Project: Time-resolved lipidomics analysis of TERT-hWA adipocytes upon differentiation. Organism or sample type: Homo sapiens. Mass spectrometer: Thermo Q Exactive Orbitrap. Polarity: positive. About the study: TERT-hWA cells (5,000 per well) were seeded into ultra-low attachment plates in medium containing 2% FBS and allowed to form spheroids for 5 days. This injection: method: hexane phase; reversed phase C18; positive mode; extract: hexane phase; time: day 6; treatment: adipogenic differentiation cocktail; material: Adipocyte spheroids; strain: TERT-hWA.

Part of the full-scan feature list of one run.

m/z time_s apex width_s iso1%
508.8576 237 6.5e4 174 -
444.2874 237 5.1e4 447 -
380.1990 237 4.7e4 115 -
450.2823 239 2.3e5 8 -
387.2737 239 2.2e5 8 -
270.2794 239 2.1e5 16 -
467.2157 239 1.9e5 8 -
328.3577 239 1.7e5 212 -
304.8946 239 1.5e5 228 -
351.3304 239 1.4e5 27 -
654.3328 239 1.0e5 67 -
480.3537 239 1.0e5 193 -
430.8412 239 8.3e4 195 -
372.8822 239 8.1e4 233 -
303.2319 239 7.6e4 21 -
379.3610 239 7.5e4 29 -
402.8249 239 7.4e4 945 -
334.2952 239 7.1e4 45 -
370.3690 239 6.2e4 16 -
628.4999 242 2.0e5 13 30
275.2372 242 6.0e4 40 -
317.8856 242 5.4e4 75 -
615.4879 242 5.0e4 96 -
374.8395 242 4.2e4 222 -
261.2216 242 3.2e4 147 -
301.1800 245 1.5e5 11 -
571.4615 245 7.5e4 166 -
377.3266 245 5.7e4 155 -
320.2795 245 3.8e4 27 -
584.4741 247 2.2e5 21 41
357.2429 247 2.1e5 11 -
256.2637 247 1.2e5 85 -
369.3844 247 7.7e4 11 -
420.2550 247 5.8e4 13 -
536.1663 247 3.7e4 19 -
420.8116 247 2.6e4 16 -
298.3471 250 5.3e4 30 -
422.3475 250 4.0e4 16 -
346.8804 250 3.8e4 40 -
311.2948 250 3.7e4 78 -
508.1893 250 3.5e4 67 -
306.1914 250 2.8e4 27 -
278.2693 250 2.6e4 38 -
440.3165 253 8.4e4 13 -
349.2371 253 4.0e4 69 -
401.4106 253 3.0e4 30 -
295.2267 253 2.7e4 43 -
474.7715 253 2.5e4 22 -
582.2079 255 2.5e5 22 49
405.1830 255 2.0e5 14 -
398.2695 255 1.2e5 8 -
468.3482 255 1.1e5 13 -
623.4533 255 8.7e4 19 58
454.3312 255 8.1e4 16 -
371.1014 255 7.4e4 19 -
645.4667 255 5.1e4 16 -
537.1499 255 3.3e4 11 -
408.7807 255 2.6e4 24 -
622.7733 255 2.6e4 16 -
378.2128 255 2.5e4 32 -
253.1420 255 2.1e4 22 -
307.8569 258 4.0e4 121 -
344.3162 258 3.8e4 48 -
480.1578 258 2.9e4 62 -
601.4400 261 1.1e5 14 63
378.3349 261 3.7e4 35 -
404.8202 261 2.6e4 48 -
427.2457 261 2.5e4 30 -
295.9568 261 2.1e4 21 -
330.3004 263 1.8e5 16 -
579.4270 263 1.4e5 13 68
313.2739 263 1.1e5 24 -
335.2557 263 9.4e4 19 -
295.2633 263 6.9e4 16 -
356.3527 263 6.1e4 83 -
576.8449 263 3.0e4 67 -
342.3369 263 2.7e4 35 -
401.3054 266 2.4e5 8 -
557.4143 266 1.4e5 14 73
378.3219 266 3.8e4 51 -
406.7842 266 2.9e4 40 -
535.4011 269 1.7e5 16 62
486.3585 269 7.1e4 16 -
688.7635 269 2.9e4 30 -
392.7960 269 2.4e4 16 -
288.2324 271 1.7e5 11 -
282.2794 271 9.5e4 16 -
391.3419 271 6.1e4 21 -
262.2532 271 3.0e4 236 -
459.2665 274 2.3e5 8 -
513.3881 274 1.5e5 13 63
400.2850 274 1.1e5 11 -
352.2331 274 3.2e4 27 -
470.3638 277 2.0e5 10 -
491.3747 277 1.8e5 16 45
406.2442 277 2.9e4 27 -
392.3738 279 2.1e5 16 25
347.3158 279 1.4e5 13 -
311.1468 279 3.0e4 43 -
276.2172 279 2.6e4 27 -
469.3617 282 1.2e5 13 68
557.4454 282 3.2e4 46 -
308.2072 282 2.9e4 21 -
408.3106 285 2.4e5 45 -
431.3848 285 2.2e5 13 -
429.4056 285 1.4e5 104 30
325.2715 285 1.0e5 27 -
385.2354 285 1.0e5 91 -
338.3421 285 7.0e4 99 -
315.2321 285 5.9e4 10 -
386.3268 285 4.0e4 40 -
385.3509 285 3.8e4 83 -
480.3898 285 3.1e4 16 -
280.0970 285 2.9e4 46 -
314.3056 285 2.8e4 46 -
388.2547 285 2.8e4 51 -
348.3475 287 2.7e5 27 19
303.2896 287 2.6e5 27 23
447.3487 287 9.1e4 16 -
271.0329 287 5.2e4 97 -
328.2484 287 3.2e4 32 -
560.8721 287 2.8e4 21 -
362.8660 287 2.5e4 16 -
390.1960 290 2.4e5 13 -
558.4165 290 1.6e5 13 -
415.2494 290 1.2e5 13 -
397.2980 290 8.4e4 11 -
832.6363 290 6.8e4 11 -
364.2564 290 4.0e4 50 -
348.2382 290 3.3e4 91 -
360.2384 290 3.2e4 56 -
422.3040 290 3.2e4 24 -
776.8070 290 2.8e4 27 -
436.3668 293 4.8e4 13 -
372.3473 293 4.1e4 75 -
674.7746 293 3.4e4 45 -
304.1757 293 3.2e4 48 -
371.2582 295 1.3e5 11 -
788.6098 295 9.0e4 11 -
477.2985 295 5.5e4 11 -
906.5733 295 3.6e4 32 -
285.1310 295 3.0e4 72 -
251.2006 295 2.9e4 53 -
930.4264 298 2.1e5 8 -
363.2529 298 1.8e5 64 -
466.4108 298 4.2e4 78 -
911.5279 298 3.9e4 29 -
300.2536 298 3.8e4 56 -
450.3795 298 3.7e4 67 -
294.2641 298 3.2e4 43 -
390.2490 298 3.2e4 62 -
302.2328 298 3.1e4 69 -
356.2795 301 1.3e5 99 -
460.3637 301 9.1e4 8 -
744.5839 301 7.2e4 16 -
493.3505 303 6.1e4 21 -
927.5022 303 5.8e4 40 -
268.1756 303 3.9e4 75 -
492.8845 303 3.5e4 97 -
286.2743 303 3.3e4 59 -
425.3055 306 2.6e5 11 -
406.3294 306 1.9e5 86 24
700.5578 306 7.4e4 11 -
465.2986 306 7.2e4 16 -
416.8130 306 6.6e4 487 -
637.4690 306 6.1e4 53 -
488.3743 306 5.6e4 53 -
409.3138 306 5.3e4 59 -
406.3522 306 5.3e4 102 -
488.3950 306 4.9e4 27 -
703.5081 306 4.7e4 35 -
258.1702 306 4.1e4 78 -
955.4974 306 3.0e4 24 -
306.1914 306 2.9e4 29 -
366.2424 309 8.7e4 13 -
399.2513 309 5.6e4 110 -
340.3940 309 4.6e4 43 -
293.1730 309 3.4e4 70 -
462.1468 309 3.3e4 16 -
384.3475 311 1.4e5 123 -
656.5311 311 8.3e4 11 -
928.5059 311 4.2e4 21 -
327.1415 311 3.8e4 24 -
267.1206 311 3.4e4 97 -
404.2645 311 3.0e4 27 -
322.2954 311 2.7e4 19 -
362.3631 314 2.6e5 27 27
451.2821 314 2.5e5 11 -
339.2872 314 1.2e5 24 -
377.2691 314 7.9e4 69 -
365.2666 314 6.9e4 16 -
444.3236 314 6.8e4 59 -
681.4953 314 5.9e4 48 63
399.2665 314 4.6e4 38 -
672.7779 314 3.7e4 75 -
612.5049 317 8.5e4 13 -
292.8637 317 6.4e4 586 -
335.3352 317 6.0e4 86 -
357.3002 317 4.7e4 59 -
593.9443 317 4.6e4 38 -
